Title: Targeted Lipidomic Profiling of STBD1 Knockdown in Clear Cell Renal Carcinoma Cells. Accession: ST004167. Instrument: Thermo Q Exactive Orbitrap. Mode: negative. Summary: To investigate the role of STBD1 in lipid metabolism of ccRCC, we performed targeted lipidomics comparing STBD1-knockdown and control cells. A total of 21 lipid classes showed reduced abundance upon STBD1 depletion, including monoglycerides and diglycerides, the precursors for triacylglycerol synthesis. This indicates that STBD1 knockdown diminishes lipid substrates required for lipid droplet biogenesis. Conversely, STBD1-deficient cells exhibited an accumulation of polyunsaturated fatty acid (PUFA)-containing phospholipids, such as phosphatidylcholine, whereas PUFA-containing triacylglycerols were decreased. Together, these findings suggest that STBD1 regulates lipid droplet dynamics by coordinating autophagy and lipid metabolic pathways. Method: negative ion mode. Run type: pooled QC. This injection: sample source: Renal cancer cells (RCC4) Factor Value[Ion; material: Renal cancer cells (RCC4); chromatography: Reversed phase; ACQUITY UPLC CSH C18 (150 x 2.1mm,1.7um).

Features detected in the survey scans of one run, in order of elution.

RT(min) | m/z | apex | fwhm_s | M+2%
14.91 | 752.6782 | 6.7e4 | 7 | -
14.91 | 801.6950 | 4.3e4 | 5 | -
14.91 | 992.6553 | 3.0e4 | 7 | -
14.91 | 628.7969 | 2.1e4 | 100 | -
14.91 | 832.6084 | 1.5e4 | 40 | -
14.93 | 1080.7082 | 1.7e4 | 20 | -
15.02 | 1089.0155 | 1.7e4 | 8 | -
15.07 | 982.7865 | 6.9e4 | 7 | -
15.07 | 1371.9345 | 4.9e4 | 10 | 44
15.07 | 1036.8400 | 2.2e4 | 7 | -
15.07 | 325.8626 | 1.9e4 | 128 | -
15.07 | 1074.8133 | 1.6e4 | 8 | -
15.10 | 1008.8015 | 4.6e4 | 10 | -
15.10 | 507.8765 | 2.7e4 | 92 | -
15.10 | 774.8007 | 1.8e4 | 46 | -
15.10 | 1393.9160 | 1.6e4 | 12 | -
15.10 | 1448.9670 | 1.6e4 | 28 | -
15.10 | 630.8123 | 1.5e4 | 73 | -
15.13 | 1487.9193 | 1.7e4 | 10 | -
15.13 | 830.7614 | 1.6e4 | 10 | -
15.15 | 784.6967 | 1.3e5 | 7 | 40
15.15 | 741.6739 | 1.1e5 | 7 | -
15.15 | 794.7256 | 1.1e5 | 7 | -
15.15 | 1397.9493 | 9.9e4 | 11 | 43
15.15 | 811.7165 | 3.9e4 | 7 | -
15.15 | 1419.9317 | 3.8e4 | 11 | -
15.15 | 526.8550 | 1.9e4 | 86 | -
15.18 | 768.7096 | 1.8e5 | 7 | -
15.18 | 758.6811 | 1.5e5 | 7 | 44
15.18 | 1445.9477 | 4.8e4 | 13 | -
15.18 | 882.6868 | 4.4e4 | 5 | -
15.18 | 1513.9331 | 1.8e4 | 11 | -
15.21 | 1423.9657 | 1.5e5 | 11 | 39
15.21 | 570.8377 | 3.6e4 | 100 | -
15.21 | 1581.9204 | 1.7e4 | 8 | -
15.24 | 756.6650 | 1.1e5 | 7 | -
15.24 | 766.6941 | 9.3e4 | 7 | -
15.24 | 788.6912 | 6.9e4 | 7 | -
15.24 | 798.7202 | 6.8e4 | 7 | -
15.24 | 736.6834 | 6.3e4 | 7 | -
15.24 | 726.6547 | 5.6e4 | 7 | -
15.26 | 1041.8102 | 1.9e4 | 10 | -
15.29 | 1449.9811 | 1.3e5 | 11 | -
15.29 | 673.4820 | 4.4e4 | 224 | -
15.29 | 243.9531 | 3.6e4 | 97 | -
15.29 | 1471.9622 | 3.5e4 | 11 | -
15.29 | 1539.9510 | 2.1e4 | 10 | -
15.35 | 1411.9653 | 3.5e4 | 13 | -
15.35 | 1385.9489 | 2.0e4 | 15 | -
15.35 | 1433.9494 | 1.7e4 | 13 | -
15.37 | 1459.9626 | 1.6e4 | 8 | -
15.37 | 506.8619 | 1.6e4 | 84 | -
15.37 | 1016.8033 | 1.4e4 | 10 | -
15.40 | 966.7896 | 3.7e4 | 7 | -
15.40 | 1497.9778 | 1.7e4 | 13 | -
15.43 | 738.6987 | 5.0e4 | 8 | -
15.43 | 1437.9815 | 4.1e4 | 11 | 38
15.43 | 798.7111 | 4.0e4 | 5 | -
15.43 | 352.9113 | 1.6e4 | 34 | -
15.46 | 1373.9490 | 7.5e4 | 11 | -
15.46 | 799.7147 | 3.4e4 | 7 | -
15.46 | 972.7635 | 3.3e4 | 14 | -
15.46 | 1395.9315 | 3.1e4 | 13 | -
15.46 | 279.8569 | 2.5e4 | 85 | -
15.46 | 1557.9239 | 2.0e4 | 10 | -
15.48 | 782.7249 | 9.1e4 | 7 | -
15.48 | 648.4700 | 3.0e4 | 199 | -
15.48 | 946.7482 | 2.9e4 | 18 | -
15.48 | 884.7112 | 1.6e4 | 8 | -
15.51 | 750.6986 | 1.4e5 | 6 | -
15.51 | 1421.9476 | 1.3e5 | 11 | -
15.51 | 740.6698 | 1.1e5 | 6 | -
15.51 | 812.7357 | 9.4e4 | 6 | -
15.51 | 802.7069 | 9.2e4 | 6 | -
15.51 | 1515.9495 | 8.3e4 | 10 | 46
15.51 | 770.6802 | 4.9e4 | 6 | -
15.51 | 1489.9347 | 4.3e4 | 8 | 55
15.51 | 1583.9386 | 4.2e4 | 11 | 48
15.51 | 512.1669 | 3.1e4 | 59 | -
15.51 | 1651.9266 | 3.0e4 | 6 | -
15.51 | 206.9421 | 2.2e4 | 57 | -
15.51 | 275.8796 | 2.1e4 | 95 | -
15.51 | 1641.8979 | 1.8e4 | 8 | -
15.51 | 489.2779 | 1.7e4 | 47 | -
15.51 | 1479.9044 | 1.6e4 | 8 | -
15.51 | 212.7854 | 1.6e4 | 49 | -
15.54 | 1505.9211 | 2.9e4 | 11 | -
15.54 | 1065.8743 | 2.6e4 | 8 | -
15.54 | 1573.9076 | 2.3e4 | 8 | 69
15.56 | 473.2830 | 1.2e5 | 16 | -
15.56 | 647.4665 | 8.2e4 | 240 | -
15.56 | 1010.8161 | 5.5e4 | 6 | -
15.56 | 1090.8868 | 3.9e4 | 7 | -
15.56 | 1531.9335 | 2.8e4 | 11 | 96
15.56 | 1599.9223 | 2.0e4 | 8 | 84
15.56 | 1080.8587 | 1.9e4 | 7 | -
15.56 | 233.1546 | 1.9e4 | 57 | -
15.56 | 213.0766 | 1.7e4 | 84 | -
15.56 | 601.5334 | 1.5e4 | 15 | -
15.56 | 299.0024 | 1.4e4 | 44 | -
15.56 | 869.7149 | 1.4e4 | 77 | -
15.59 | 1541.9647 | 7.4e4 | 8 | -
15.59 | 202.9392 | 3.6e4 | 31 | -
15.59 | 1609.9534 | 3.6e4 | 10 | 42
15.59 | 947.7702 | 2.3e4 | 10 | -
15.59 | 1102.8643 | 2.1e4 | 10 | -
15.59 | 493.2424 | 1.7e4 | 39 | -
15.59 | 1076.8473 | 1.4e4 | 7 | -
15.62 | 315.2543 | 2.8e4 | 309 | -
15.62 | 1677.9428 | 1.9e4 | 11 | -
15.62 | 227.0924 | 1.7e4 | 298 | -
15.64 | 1413.9811 | 1.0e5 | 10 | 37
15.64 | 1479.0149 | 9.2e4 | 11 | -
15.64 | 1435.9625 | 4.1e4 | 8 | -
15.64 | 1499.9933 | 3.9e4 | 10 | -
15.64 | 1387.9653 | 2.5e4 | 10 | -
15.64 | 306.9379 | 2.2e4 | 112 | -
15.64 | 1503.0117 | 1.9e4 | 10 | -
15.64 | 213.0149 | 1.7e4 | 164 | -
15.67 | 752.7144 | 9.7e4 | 5 | -
15.67 | 1529.9661 | 1.4e4 | 8 | -
15.70 | 1439.9969 | 1.3e5 | 10 | -
15.70 | 796.7402 | 1.2e5 | 5 | -
15.70 | 786.7124 | 1.2e5 | 7 | -
15.70 | 813.7315 | 3.7e4 | 7 | -
15.70 | 1461.9779 | 3.4e4 | 10 | -
15.73 | 1466.0148 | 2.8e4 | 8 | -
15.75 | 317.8307 | 2.5e4 | 102 | -
15.78 | 1397.9482 | 3.3e4 | 8 | -
15.78 | 457.3175 | 1.5e4 | 29 | -
15.81 | 219.8452 | 1.1e5 | 185 | -
15.81 | 1423.9637 | 9.3e4 | 10 | -
15.81 | 221.8422 | 8.9e4 | 168 | -
15.81 | 1375.9644 | 8.4e4 | 10 | 35
15.81 | 1585.9527 | 4.2e4 | 11 | 52
15.81 | 1507.9368 | 3.8e4 | 10 | 92
15.81 | 492.1093 | 3.5e4 | 15 | -
15.81 | 1491.9503 | 3.0e4 | 11 | -
15.81 | 315.8337 | 3.0e4 | 113 | -
15.81 | 1653.9426 | 2.8e4 | 6 | -
15.81 | 216.7803 | 2.2e4 | 81 | -
15.81 | 1575.9217 | 2.0e4 | 8 | 92
15.83 | 1517.9644 | 9.2e4 | 10 | 40
15.83 | 1543.9810 | 9.0e4 | 10 | -
15.83 | 805.6237 | 6.4e4 | 10 | 39
15.83 | 204.9400 | 5.1e4 | 60 | -
15.83 | 1611.9722 | 4.6e4 | 10 | -
15.83 | 1533.9493 | 4.2e4 | 10 | 97
15.83 | 795.5952 | 3.5e4 | 13 | 75
15.83 | 994.8202 | 2.0e4 | 7 | -
15.83 | 223.8392 | 1.9e4 | 44 | -
15.83 | 237.1083 | 1.4e4 | 98 | -
15.86 | 675.4974 | 6.9e4 | 160 | -
15.86 | 502.1382 | 5.0e4 | 47 | -
15.86 | 1560.9622 | 2.9e4 | 7 | -
15.86 | 1679.9566 | 2.9e4 | 8 | -
15.86 | 1601.9387 | 2.6e4 | 8 | 84
15.86 | 328.1688 | 2.0e4 | 59 | -
15.86 | 1669.9268 | 1.9e4 | 8 | -
15.86 | 1559.9476 | 1.8e4 | 29 | -
15.86 | 1747.9420 | 1.6e4 | 10 | -
15.86 | 552.1206 | 1.6e4 | 49 | -
15.89 | 1502.0113 | 3.7e4 | 10 | 50
15.89 | 562.1494 | 1.5e4 | 70 | -
15.92 | 1092.9023 | 1.4e5 | 8 | 31
15.92 | 1082.8729 | 8.6e4 | 7 | 54
15.92 | 1481.0309 | 8.2e4 | 11 | -
15.92 | 1160.8897 | 3.1e4 | 7 | -
15.92 | 359.2081 | 1.4e4 | 85 | -
15.94 | 1442.0120 | 1.8e5 | 8 | 40
15.94 | 1118.9179 | 1.5e5 | 7 | -
15.94 | 1108.8896 | 8.1e4 | 5 | 73
15.94 | 1415.9964 | 5.7e4 | 10 | 37
15.94 | 1463.9945 | 5.1e4 | 10 | -
15.94 | 1389.9799 | 2.6e4 | 8 | -
15.94 | 1437.9769 | 2.4e4 | 10 | -
15.94 | 1531.9785 | 1.6e4 | 7 | -
15.94 | 375.8783 | 1.5e4 | 70 | -
15.97 | 778.7303 | 8.5e4 | 7 | -
15.97 | 768.7011 | 7.2e4 | 7 | -
15.97 | 718.8559 | 1.6e4 | 52 | -
16.00 | 1468.0271 | 2.7e4 | 12 | -
16.02 | 485.3486 | 1.6e4 | 75 | -
16.05 | 257.2123 | 1.8e4 | 76 | -
16.05 | 1510.9526 | 1.8e4 | 11 | 53
16.08 | 1478.0088 | 1.8e5 | 10 | 58
16.08 | 1425.9786 | 1.5e5 | 11 | -
16.08 | 1452.9975 | 1.1e5 | 11 | -
16.08 | 221.1545 | 6.4e4 | 298 | -
16.08 | 1377.9791 | 6.2e4 | 10 | 36
16.08 | 1493.9654 | 4.6e4 | 15 | 42
16.08 | 344.1357 | 2.7e4 | 136 | -
16.08 | 1561.9570 | 2.2e4 | 16 | -
16.08 | 212.9105 | 2.0e4 | 44 | -
16.08 | 1587.9678 | 1.8e4 | 10 | -
16.08 | 1086.8885 | 1.7e4 | 13 | -
16.08 | 1673.9441 | 1.5e4 | 8 | -
16.11 | 824.7713 | 7.5e4 | 8 | -
16.11 | 1545.9962 | 6.1e4 | 13 | 48
16.11 | 780.7453 | 5.8e4 | 8 | -
16.11 | 265.8510 | 3.3e4 | 118 | -
16.11 | 494.1065 | 3.2e4 | 31 | -
16.11 | 1520.9852 | 3.0e4 | 8 | -
16.11 | 1613.9848 | 2.9e4 | 10 | 54
16.11 | 214.7828 | 2.7e4 | 63 | -
16.11 | 1536.9686 | 2.3e4 | 11 | -
16.11 | 1483.9353 | 1.8e4 | 8 | -
16.11 | 1551.9269 | 1.4e4 | 12 | -
16.14 | 1483.0450 | 3.5e4 | 10 | -
16.14 | 233.1029 | 2.3e4 | 259 | -
16.14 | 267.8481 | 2.1e4 | 117 | -
16.16 | 225.1130 | 1.9e4 | 152 | -
16.19 | 1444.0259 | 4.5e4 | 11 | 32
16.19 | 1418.0131 | 3.7e4 | 10 | 44
16.22 | 701.5131 | 3.3e4 | 144 | -
16.22 | 1470.0414 | 2.1e4 | 11 | -
16.22 | 494.8363 | 1.5e4 | 75 | -
16.24 | 225.1494 | 1.4e4 | 81 | -
16.27 | 1094.9177 | 1.0e5 | 10 | 29
16.30 | 1120.9336 | 1.0e5 | 6 | -
16.30 | 1110.9049 | 3.9e4 | 6 | -
16.32 | 1459.0457 | 9.5e4 | 10 | -
16.32 | 1484.0530 | 2.0e4 | 26 | -
16.35 | 1521.9957 | 2.4e4 | 13 | -
16.35 | 1106.8545 | 1.6e4 | 8 | -
16.38 | 527.8723 | 2.6e4 | 18 | -
16.43 | 578.8694 | 1.1e5 | 18 | 33
16.43 | 636.8282 | 4.7e4 | 18 | -
16.43 | 714.8443 | 4.7e4 | 16 | -
16.43 | 294.9509 | 3.6e4 | 48 | -
16.43 | 469.9134 | 3.2e4 | 53 | -
16.43 | 782.8317 | 3.0e4 | 18 | -
16.43 | 808.7762 | 2.7e4 | 10 | -
16.43 | 626.7992 | 2.7e4 | 21 | -
16.43 | 1123.9484 | 1.8e4 | 13 | -
16.43 | 480.7955 | 1.8e4 | 18 | -
16.43 | 482.7925 | 1.8e4 | 32 | -
16.43 | 494.8361 | 1.7e4 | 22 | -
16.43 | 209.0817 | 1.4e4 | 37 | -
16.46 | 510.8817 | 1.5e5 | 30 | 37
16.46 | 656.8856 | 6.8e4 | 18 | -
16.46 | 434.8624 | 5.2e4 | 30 | -
16.46 | 1132.8682 | 2.4e4 | 6 | -
16.46 | 243.1237 | 2.0e4 | 63 | -
16.46 | 594.8432 | 1.8e4 | 26 | -
16.48 | 724.8729 | 3.5e4 | 18 | -
16.48 | 696.7837 | 2.3e4 | 35 | -
16.48 | 850.8198 | 2.1e4 | 18 | -
16.48 | 716.8419 | 1.9e4 | 26 | -
16.48 | 618.7677 | 1.6e4 | 13 | -
16.48 | 774.8002 | 1.5e4 | 16 | -
16.48 | 589.9013 | 1.5e4 | 38 | -
16.51 | 646.8570 | 6.7e4 | 18 | -
16.51 | 704.8155 | 4.1e4 | 19 | -
16.51 | 638.8249 | 3.5e4 | 16 | -
16.51 | 930.8499 | 2.0e4 | 11 | -
16.51 | 956.8655 | 1.6e4 | 10 | -
16.51 | 764.7712 | 1.5e4 | 24 | -
16.51 | 393.8939 | 1.5e4 | 34 | -
16.54 | 323.9094 | 2.8e4 | 42 | -
16.54 | 1134.8834 | 2.8e4 | 13 | -
16.54 | 706.8125 | 2.7e4 | 26 | -
16.54 | 662.8307 | 1.5e4 | 35 | -
16.56 | 1108.8679 | 4.1e4 | 8 | 41
16.56 | 1483.0446 | 1.9e4 | 6 | -
16.59 | 1460.0576 | 5.7e4 | 10 | 39
16.59 | 371.9011 | 4.6e4 | 55 | -
16.59 | 378.1537 | 3.3e4 | 72 | -
16.59 | 362.1670 | 1.8e4 | 45 | -
16.59 | 229.1080 | 1.6e4 | 115 | -
16.62 | 834.7953 | 4.7e4 | 8 | -
16.62 | 339.2332 | 4.6e4 | 268 | -
16.62 | 1135.8860 | 2.0e4 | 11 | -
16.62 | 267.1968 | 2.0e4 | 16 | -
16.62 | 400.9095 | 1.5e4 | 84 | -
16.62 | 332.9222 | 1.4e4 | 64 | -
16.64 | 370.8867 | 1.6e4 | 34 | -
16.67 | 517.8429 | 1.5e4 | 26 | -
16.70 | 628.7965 | 2.4e4 | 27 | -
16.70 | 694.7863 | 2.1e4 | 8 | -
16.70 | 762.7736 | 1.8e4 | 22 | -
16.70 | 840.7894 | 1.7e4 | 6 | -
16.70 | 548.7829 | 1.5e4 | 22 | -
16.70 | 494.8183 | 1.5e4 | 37 | -
16.72 | 500.8531 | 8.1e4 | 29 | -
16.72 | 432.8655 | 7.4e4 | 30 | -
16.72 | 568.8403 | 6.6e4 | 10 | -
16.72 | 502.8501 | 5.8e4 | 10 | -
16.72 | 288.8588 | 4.5e4 | 30 | -
16.72 | 366.8749 | 4.2e4 | 32 | -
16.72 | 490.8241 | 3.7e4 | 13 | -
16.72 | 492.8212 | 3.5e4 | 10 | -
16.72 | 638.8248 | 3.4e4 | 10 | -
16.72 | 558.8116 | 2.9e4 | 10 | -
16.72 | 877.6637 | 2.9e4 | 19 | 37
16.72 | 424.8338 | 2.8e4 | 13 | -
16.72 | 724.8732 | 2.7e4 | 8 | -
16.72 | 459.8847 | 2.7e4 | 39 | -
16.72 | 201.1492 | 2.5e4 | 295 | -
16.72 | 743.4845 | 2.0e4 | 95 | -
16.72 | 550.7802 | 2.0e4 | 27 | -
16.75 | 1160.9002 | 2.3e4 | 6 | -
16.75 | 269.1395 | 1.6e4 | 19 | -
16.78 | 311.2021 | 1.8e5 | 327 | -
16.78 | 341.2335 | 4.1e4 | 358 | -
16.78 | 231.8709 | 2.0e4 | 43 | -
16.78 | 203.0921 | 1.5e4 | 21 | -
16.78 | 396.8914 | 1.5e4 | 17 | -
16.78 | 207.0660 | 1.4e4 | 35 | -
16.80 | 294.1794 | 9.2e4 | 299 | -
16.80 | 242.9434 | 7.9e4 | 29 | -
16.80 | 242.1761 | 7.5e4 | 11 | -
16.80 | 377.2731 | 5.0e4 | 9 | -
16.80 | 269.1551 | 4.2e4 | 270 | -
16.80 | 338.1977 | 3.9e4 | 40 | -
16.80 | 932.8657 | 3.7e4 | 9 | -
16.80 | 299.2594 | 3.0e4 | 290 | -
16.80 | 958.8812 | 2.5e4 | 6 | -
16.80 | 241.1808 | 2.4e4 | 323 | -
16.80 | 1162.9127 | 2.4e4 | 8 | -
16.80 | 220.1011 | 1.6e4 | 132 | -
16.80 | 230.0488 | 1.6e4 | 66 | -
16.80 | 309.1714 | 1.6e4 | 34 | -
16.80 | 226.9658 | 1.6e4 | 17 | -
16.80 | 702.5163 | 1.6e4 | 126 | -
16.80 | 457.3175 | 1.6e4 | 72 | -
16.80 | 214.1446 | 1.5e4 | 288 | -
16.83 | 361.1636 | 7.8e4 | 71 | -
16.83 | 221.0245 | 4.9e4 | 124 | -
16.83 | 1136.8988 | 4.3e4 | 6 | 28
16.83 | 1112.8988 | 1.6e4 | 9 | -
16.83 | 633.4871 | 1.6e4 | 115 | -
16.83 | 359.2079 | 1.6e4 | 72 | -
16.83 | 402.8853 | 1.5e4 | 21 | -
16.85 | 236.1053 | 9.0e4 | 301 | -
16.85 | 1086.8835 | 5.1e4 | 8 | -
16.85 | 381.2803 | 4.2e4 | 126 | -
16.85 | 220.1466 | 2.2e4 | 142 | -
16.88 | 317.9656 | 1.7e4 | 8 | -
16.88 | 271.1554 | 1.5e4 | 177 | -
16.91 | 676.5010 | 3.2e4 | 139 | -
16.91 | 239.1288 | 2.0e4 | 265 | -
16.93 | 582.8814 | 3.7e4 | 21 | -
16.93 | 823.7658 | 2.1e4 | 11 | -
16.96 | 782.8320 | 2.4e4 | 15 | -
16.96 | 792.8606 | 1.8e4 | 47 | -
16.96 | 640.8405 | 1.5e4 | 36 | -
17.02 | 772.8027 | 2.3e4 | 58 | -
17.04 | 714.8445 | 4.4e4 | 15 | -
17.04 | 504.8648 | 3.1e4 | 35 | -
17.04 | 650.8685 | 1.8e4 | 39 | -
17.07 | 919.7110 | 3.2e4 | 15 | 33
17.07 | 1114.9140 | 2.0e4 | 8 | -
17.10 | 227.1650 | 1.5e4 | 37 | -
17.12 | 368.2679 | 1.8e4 | 45 | -
17.12 | 307.9228 | 1.5e4 | 72 | -
17.21 | 724.8730 | 2.9e4 | 39 | -
17.26 | 589.9013 | 1.6e4 | 62 | -
17.28 | 656.8857 | 5.3e4 | 58 | -
17.28 | 774.8003 | 1.8e4 | 53 | -
17.28 | 554.1176 | 1.4e4 | 58 | -
17.31 | 431.2596 | 1.8e4 | 65 | -
17.31 | 218.7782 | 1.6e4 | 21 | -
17.36 | 552.1208 | 1.8e4 | 34 | -
17.39 | 297.2074 | 1.4e4 | 239 | -
17.44 | 284.1739 | 1.5e4 | 61 | -
17.58 | 255.1966 | 1.7e4 | 244 | -
17.69 | 341.2699 | 1.7e4 | 238 | -
17.72 | 255.8222 | 8.3e4 | 122 | -
17.72 | 259.8163 | 3.5e4 | 84 | -
17.77 | 257.8193 | 8.0e4 | 118 | -
17.82 | 325.1846 | 1.9e4 | 71 | -
17.93 | 270.2158 | 1.6e4 | 188 | -
18.04 | 279.1638 | 2.1e4 | 24 | -
18.04 | 272.2314 | 1.5e4 | 212 | -
18.15 | 1265.9815 | 1.4e4 | 196 | -
18.31 | 255.1239 | 1.5e4 | 218 | -
18.42 | 265.1481 | 1.4e5 | 206 | -
18.42 | 209.8495 | 2.0e4 | 58 | -
18.45 | 496.1030 | 5.4e4 | 174 | -
18.45 | 379.2689 | 4.4e4 | 247 | -
18.45 | 422.2305 | 2.0e4 | 66 | -
18.45 | 210.8484 | 1.8e4 | 81 | -
18.47 | 491.3599 | 2.8e4 | 123 | -
18.50 | 494.1063 | 1.6e5 | 167 | -
18.50 | 212.8493 | 2.9e4 | 82 | -
18.53 | 492.1094 | 1.7e5 | 174 | -
18.53 | 421.2270 | 8.4e4 | 92 | -
18.55 | 201.8017 | 3.9e4 | 79 | -
18.55 | 348.8794 | 1.5e4 | 117 | -
18.58 | 239.7604 | 1.6e4 | 81 | -
18.58 | 206.8505 | 1.5e4 | 97 | -
18.61 | 241.7578 | 2.5e4 | 76 | -
18.61 | 229.1807 | 1.6e4 | 187 | -
18.64 | 344.8856 | 3.8e4 | 172 | -
18.69 | 497.1061 | 1.4e4 | 115 | -
18.71 | 243.7551 | 1.9e4 | 81 | -
18.82 | 493.1122 | 4.3e4 | 153 | -
18.82 | 350.1258 | 1.5e4 | 158 | -
18.85 | 346.8824 | 3.9e4 | 149 | -
